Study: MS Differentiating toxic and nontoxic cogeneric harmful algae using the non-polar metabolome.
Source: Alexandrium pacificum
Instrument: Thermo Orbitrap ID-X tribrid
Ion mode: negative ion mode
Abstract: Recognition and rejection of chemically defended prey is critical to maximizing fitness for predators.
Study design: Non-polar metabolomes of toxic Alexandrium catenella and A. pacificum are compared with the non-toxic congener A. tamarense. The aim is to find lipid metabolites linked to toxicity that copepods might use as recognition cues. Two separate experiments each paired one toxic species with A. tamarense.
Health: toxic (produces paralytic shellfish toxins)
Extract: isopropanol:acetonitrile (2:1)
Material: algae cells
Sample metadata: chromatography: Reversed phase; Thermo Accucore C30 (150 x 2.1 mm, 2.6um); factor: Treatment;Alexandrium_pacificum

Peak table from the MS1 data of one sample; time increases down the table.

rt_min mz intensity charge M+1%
3.12 173.435 2.2e5 - -
3.12 796.504 2.1e5 1 64
3.12 1543.055 1.8e5 1 109
3.12 861.514 1.8e5 - -
3.12 692.443 1.3e5 - -
3.12 851.661 1.1e5 - -
3.12 780.608 1.1e5 - -
3.12 1673.099 2.6e5 - -
3.12 1253.773 2.2e5 1 70
3.12 663.557 1.6e5 - -
3.12 778.457 1.2e5 - -
3.12 729.516 1.2e5 - -
3.12 226.995 1.1e5 - -
3.13 662.446 6.8e5 - -
3.13 939.530 5.7e5 1 56
3.13 673.468 4.2e5 - -
3.13 749.569 2.2e5 - -
3.14 853.511 7.8e5 1 44
3.14 663.448 7.4e5 1 40
3.14 866.579 6.3e5 1 56
3.14 729.471 5.7e5 1 50
3.14 763.389 2.2e5 - -
3.14 764.391 1.9e5 - -
3.14 1031.596 1.6e5 1 76
3.14 539.506 1.6e5 - -
3.15 741.471 8.0e5 1 56
3.15 813.483 6.6e5 1 49
3.15 593.405 6.6e5 1 47
3.15 574.414 6.6e5 1 47
3.15 1055.596 2.7e5 1 58
3.15 696.542 1.9e5 1 37
3.15 717.495 1.9e5 - -
3.15 691.552 1.4e5 - -
3.15 669.452 1.3e5 - -
3.15 796.462 1.3e5 - -
3.15 767.604 1.2e5 - -
3.15 668.555 1.2e5 - -
3.16 741.495 7.8e5 1 52
3.16 1559.981 6.0e5 1 93
3.16 703.456 4.8e5 1 40
3.16 549.490 3.2e5 - -
3.16 481.463 2.6e5 - -
3.16 728.459 2.4e5 - -
3.16 172.830 2.2e5 - -
3.16 634.468 1.7e5 - -
3.16 607.567 1.5e5 - -
3.16 749.630 1.4e5 - -
3.16 692.592 1.2e5 - -
3.16 821.652 1.1e5 - -
3.17 831.455 6.6e5 1 52
3.17 1527.942 5.9e5 1 70
3.17 397.369 4.8e5 1 35
3.17 170.833 4.1e5 - -
3.17 195.811 4.1e5 - -
3.17 168.836 3.6e5 - -
3.17 641.478 3.6e5 1 48
3.17 495.370 3.1e5 - -
3.17 692.421 2.8e5 - -
3.17 665.572 2.6e5 - -
3.17 687.480 2.4e5 - -
3.17 293.176 2.1e5 - -
3.17 173.436 1.7e5 - -
3.17 955.564 1.6e5 1 64
3.17 911.586 1.1e5 - -
3.17 705.604 1.1e5 - -
3.17 172.832 1.1e5 - -
3.17 733.490 1.1e5 - -
3.18 479.448 5.7e5 1 27
3.18 197.808 5.6e5 - -
3.18 1082.547 3.8e5 1 84
3.18 493.427 3.2e5 - -
3.18 199.805 2.8e5 - -
3.18 411.384 2.6e5 - -
3.18 674.472 2.1e5 - -
3.18 733.574 2.1e5 1 58
3.18 769.464 2.1e5 - -
3.18 950.529 1.6e5 - -
3.18 605.515 1.4e5 - -
3.18 861.593 1.3e5 - -
3.18 747.615 1.1e5 - -
3.19 1535.980 4.4e5 1 78
3.19 664.479 3.8e5 1 49
3.19 485.433 2.1e5 1 48
3.19 711.505 2.0e5 1 47
3.19 423.384 1.9e5 - -
3.19 677.572 1.8e5 - -
3.19 914.579 1.5e5 - -
3.20 839.564 6.7e5 1 60
3.20 600.430 3.5e5 1 32
3.20 650.500 3.3e5 1 47
3.20 807.482 2.9e5 1 35
3.20 1143.633 2.5e5 1 46
3.20 656.466 2.1e5 - -
3.20 693.495 1.6e5 - -
3.20 1763.077 1.1e5 - -
3.20 595.521 1.1e5 - -
3.21 877.216 4.6e5 1 63
3.21 885.499 4.4e5 1 66
3.21 981.580 2.7e5 1 55
3.21 1111.589 2.1e5 1 50
3.22 1689.109 2.4e5 1 107
3.22 1635.064 2.2e5 1 110
3.22 734.483 1.2e5 - -
3.22 766.483 1.1e5 1 58
3.23 997.595 1.7e5 1 43
3.24 984.583 5.3e5 1 58
3.24 1915.198 2.8e5 1 119
3.24 1065.271 1.9e5 - -
3.24 931.688 1.7e5 - -
3.24 772.558 1.1e5 1 62
3.24 1788.192 8.1e5 1 130
3.24 837.516 4.1e5 1 48
3.24 906.567 2.7e5 1 72
3.24 459.327 1.3e5 - -
3.25 931.564 3.6e5 1 52
3.25 828.548 3.4e5 1 49
3.25 731.558 2.5e5 1 54
3.25 751.467 1.3e5 1 61
3.26 753.471 5.2e5 1 39
3.26 740.532 1.8e5 - -
3.26 788.486 1.7e5 - -
3.26 323.013 1.2e5 - -
3.27 839.498 6.7e5 1 50
3.27 1688.161 4.4e5 1 115
3.27 1034.525 3.9e5 1 60
3.27 652.560 2.2e5 - -
3.27 581.397 1.4e5 - -
3.28 691.455 5.9e5 1 35
3.28 935.514 3.1e5 - -
3.28 833.553 2.0e5 1 55
3.29 1588.129 6.1e5 1 111
3.29 686.477 5.6e5 1 39
3.29 1639.093 2.6e5 1 108
3.29 637.577 1.5e5 - -
3.29 493.463 1.5e5 - -
3.29 847.569 1.3e5 - -
3.30 884.551 6.8e5 1 52
3.30 718.511 5.5e5 1 39
3.30 715.479 3.9e5 1 45
3.30 806.535 2.4e5 1 48
3.30 986.521 2.1e5 - -
3.30 706.511 1.7e5 - -
3.30 735.614 1.4e5 - -
3.30 564.507 1.1e5 - -
3.31 651.426 8.1e5 1 46
3.31 650.500 7.7e5 1 43
3.31 651.557 4.4e5 - -
3.31 705.471 2.7e5 1 56
3.31 649.468 2.2e5 1 34
3.31 688.461 2.0e5 - -
3.31 551.506 1.8e5 1 36
3.31 575.504 1.6e5 1 52
3.31 633.546 1.4e5 - -
3.31 605.515 1.3e5 - -
3.31 666.576 1.2e5 - -
3.32 789.483 8.2e5 1 39
3.32 453.395 6.5e5 1 27
3.32 579.499 5.9e5 1 32
3.32 716.532 5.4e5 1 40
3.32 779.487 4.1e5 1 47
3.32 679.588 3.2e5 1 43
3.32 495.443 2.5e5 1 47
3.32 523.438 2.5e5 - -
3.32 1422.993 2.4e5 1 99
3.32 831.538 2.3e5 1 64
3.32 729.471 1.8e5 1 51
3.32 723.484 1.7e5 - -
3.32 736.618 1.4e5 - -
3.32 737.630 1.3e5 - -
3.32 641.398 1.2e5 - -
3.32 1257.856 1.1e5 - -
3.32 999.535 1.1e5 - -
3.33 694.437 4.8e5 - -
3.33 493.427 4.3e5 1 40
3.33 692.482 4.1e5 1 27
3.33 634.505 2.6e5 - -
3.33 760.558 2.5e5 1 58
3.33 707.583 2.2e5 - -
3.33 639.557 1.8e5 1 56
3.33 684.485 1.7e5 - -
3.33 691.588 1.6e5 - -
3.33 682.526 1.6e5 - -
3.33 721.599 1.6e5 - -
3.33 1000.537 1.2e5 - -
3.33 823.667 1.1e5 - -
3.34 607.530 4.5e5 1 52
3.34 748.498 3.8e5 1 53
3.34 818.498 1.9e5 - -
3.34 741.471 1.5e5 - -
3.34 763.421 1.4e5 1 65
3.34 763.609 1.3e5 1 43
3.34 355.321 1.2e5 - -
3.34 591.463 1.1e5 - -
3.35 985.518 3.3e5 - -
3.35 563.504 2.5e5 - -
3.35 714.471 1.8e5 - -
3.35 710.557 1.6e5 1 38
3.35 765.404 1.6e5 - -
3.35 701.442 1.2e5 - -
3.36 581.515 5.8e5 1 38
3.36 815.499 4.3e5 1 73
3.36 670.482 3.0e5 1 48
3.36 890.600 2.7e5 1 41
3.36 781.456 2.0e5 - -
3.36 794.488 1.9e5 1 58
3.36 605.551 1.6e5 1 46
3.36 874.605 1.5e5 - -
3.36 345.104 1.4e5 - -
3.36 657.450 1.6e5 - -
3.36 664.479 1.2e5 - -
3.37 819.538 5.9e5 1 48
3.37 955.564 3.9e5 1 38
3.37 855.488 1.7e5 - -
3.37 755.487 1.6e5 1 37
3.37 373.010 1.6e5 - -
3.37 728.487 1.4e5 - -
3.37 625.422 1.4e5 - -
3.37 656.418 1.3e5 - -
3.38 984.839 7.5e5 1 62
3.38 643.479 6.6e5 1 42
3.38 1063.888 1.9e5 - -
3.38 993.664 1.9e5 1 73
3.38 276.992 1.1e5 - -
3.38 621.437 1.1e5 - -
3.38 678.576 1.1e5 - -
3.39 918.610 6.4e5 1 59
3.39 693.494 6.1e5 1 44
3.39 509.395 3.5e5 1 27
3.39 675.484 2.4e5 1 52
3.39 725.500 2.2e5 - -
3.39 653.572 1.8e5 - -
3.39 858.574 1.8e5 1 61
3.39 293.176 1.8e5 - -
3.39 981.580 1.7e5 1 64
3.39 591.535 1.4e5 - -
3.39 545.422 1.2e5 - -
3.39 623.562 1.1e5 - -
3.40 827.786 7.8e5 1 58
3.40 686.477 4.5e5 1 37
3.40 652.479 4.1e5 1 48
3.40 842.579 2.6e5 1 42
3.40 609.473 1.6e5 - -
3.40 1183.909 1.4e5 - -
3.40 156.981 1.3e5 - -
3.41 651.484 7.5e5 1 40
3.41 458.397 4.2e5 - -
3.41 159.975 3.1e5 - -
3.41 949.535 3.1e5 1 64
3.41 676.448 2.1e5 - -
3.41 604.407 1.4e5 - -
3.41 791.543 1.4e5 - -
3.41 241.011 1.3e5 - -
3.41 425.400 1.3e5 - -
3.41 620.534 1.2e5 - -
3.42 689.463 7.3e5 1 44
3.42 1010.854 6.7e5 1 69
3.42 1283.702 6.5e5 1 59
3.42 773.500 6.0e5 1 54
3.42 878.600 4.0e5 1 61
3.42 683.419 3.6e5 1 30
3.42 622.549 1.7e5 - -
3.42 291.008 1.4e5 - -
3.42 623.435 1.3e5 1 54
3.42 726.503 1.2e5 - -
3.42 871.519 1.1e5 - -
3.43 744.482 7.8e5 1 42
3.43 595.530 7.1e5 1 52
3.43 437.400 2.3e5 1 39
3.43 509.495 2.1e5 - -
3.43 525.454 1.9e5 - -
3.43 533.389 1.7e5 - -
3.43 654.486 1.3e5 - -
3.43 173.436 1.1e5 - -
3.44 602.446 6.9e5 1 31
3.44 664.516 4.2e5 1 49
3.44 818.579 3.1e5 1 63
3.44 627.484 2.9e5 1 41
3.44 813.516 2.3e5 1 83
3.44 170.833 2.0e5 - -
3.44 792.527 1.9e5 - -
3.44 672.487 1.8e5 - -
3.44 677.500 1.1e5 - -
3.45 467.411 5.1e5 1 33
3.45 743.487 4.9e5 1 33
3.45 933.502 3.4e5 1 42
3.45 621.546 3.2e5 - -
3.45 680.430 3.0e5 1 37
3.45 693.604 2.5e5 - -
3.45 231.932 2.2e5 - -
3.45 583.413 2.0e5 1 44
3.45 168.836 1.5e5 - -
3.45 172.830 1.3e5 - -
3.45 308.998 1.3e5 - -
3.45 192.989 1.3e5 - -
3.45 868.594 1.2e5 - -
3.45 769.562 1.2e5 1 49
3.46 869.542 3.3e5 1 55
3.46 609.546 2.5e5 1 51
3.46 696.453 1.4e5 - -
3.46 649.577 1.3e5 1 47
3.46 494.430 1.1e5 - -
3.47 579.535 4.7e5 1 44
3.47 628.461 4.5e5 1 44
3.47 697.449 4.4e5 1 50
3.47 771.483 1.9e5 - -
3.47 1073.851 1.5e5 - -
3.47 577.483 1.4e5 - -
3.47 577.520 6.2e5 1 48
3.47 1632.004 2.8e5 1 103
3.47 686.500 2.6e5 1 36
3.47 499.380 2.0e5 - -
3.47 1618.055 2.0e5 1 101
3.47 653.442 1.5e5 - -
3.47 1066.539 1.2e5 - -
3.47 625.468 1.2e5 - -
3.48 677.442 5.8e5 1 38
3.48 721.449 4.3e5 1 46
3.48 640.461 3.8e5 1 42
3.48 650.500 2.0e5 - -
3.48 682.526 1.9e5 1 57
3.48 805.503 1.8e5 - -
3.48 889.616 1.1e5 - -
3.49 769.484 7.1e5 1 15
3.49 869.557 3.4e5 - -
3.49 1553.956 3.1e5 1 71
3.49 813.481 1.7e5 1 58
3.49 1145.683 1.6e5 - -
3.49 720.453 1.4e5 - -
3.49 774.516 1.2e5 1 56
3.49 763.466 1.2e5 - -
3.50 1600.044 2.3e5 1 89
3.50 173.435 2.2e5 - -
3.50 1437.980 2.2e5 1 69
3.50 1632.071 1.5e5 1 78
3.50 865.409 1.5e5 1 67
3.51 1064.536 5.3e5 1 102
3.51 730.475 4.0e5 1 38
3.51 673.468 2.4e5 1 58
3.51 720.504 1.5e5 - -
3.51 1237.778 1.3e5 - -
3.51 809.490 1.1e5 - -
3.52 705.471 6.9e5 1 47
3.52 849.585 4.7e5 1 45
3.52 809.509 1.7e5 - -
3.52 835.477 1.4e5 - -
3.53 819.527 7.7e5 1 65
3.53 1366.976 3.4e5 1 71
3.53 1386.980 1.7e5 1 104
3.53 1557.990 1.4e5 1 90
3.54 957.580 6.9e5 1 59
3.54 877.580 2.9e5 1 49
3.54 656.466 1.4e5 - -
3.55 620.489 2.5e5 1 33
3.55 794.543 1.8e5 - -
3.55 780.472 1.7e5 - -
3.55 1495.059 1.4e5 1 59
3.56 734.483 4.9e5 1 30
3.56 1625.101 2.3e5 1 90
3.57 869.542 3.7e5 1 54
3.58 972.603 3.7e5 1 62
3.58 732.490 3.1e5 - -
3.58 894.587 2.0e5 1 63
3.59 1634.192 3.2e5 1 110
3.59 1764.235 2.4e5 1 109
3.59 842.561 2.1e5 1 44
3.59 951.235 5.5e5 1 76
3.59 654.477 1.8e5 - -
3.61 653.442 3.4e5 1 41
3.61 870.561 2.2e5 - -
3.61 1725.198 1.7e5 1 113
3.61 762.501 1.4e5 - -
3.61 741.495 1.4e5 - -
3.61 1595.156 1.3e5 1 122
3.61 735.486 1.1e5 - -
3.62 701.500 7.5e5 - -
3.62 669.495 4.1e5 1 35
3.62 728.519 2.1e5 - -
3.62 696.452 1.7e5 - -
3.63 697.449 5.5e5 1 45
3.63 659.445 2.8e5 1 43
3.63 691.479 2.7e5 - -
3.63 794.498 2.6e5 - -
3.63 551.469 2.4e5 1 29
3.63 837.498 2.0e5 1 63
3.63 635.426 1.4e5 1 42
3.63 751.573 1.2e5 - -
3.64 789.529 2.1e5 1 53
3.64 538.349 1.6e5 - -
3.64 660.461 1.4e5 - -
3.65 804.584 3.0e5 1 53
3.65 696.542 2.9e5 - -
3.65 693.603 2.3e5 - -
3.65 578.523 2.0e5 - -
3.65 591.535 1.9e5 1 53
3.65 720.514 1.9e5 - -
3.65 341.004 1.7e5 - -
3.65 509.495 1.3e5 - -
3.65 751.609 1.2e5 - -
3.65 1732.166 1.2e5 1 61
3.66 867.530 5.2e5 1 61
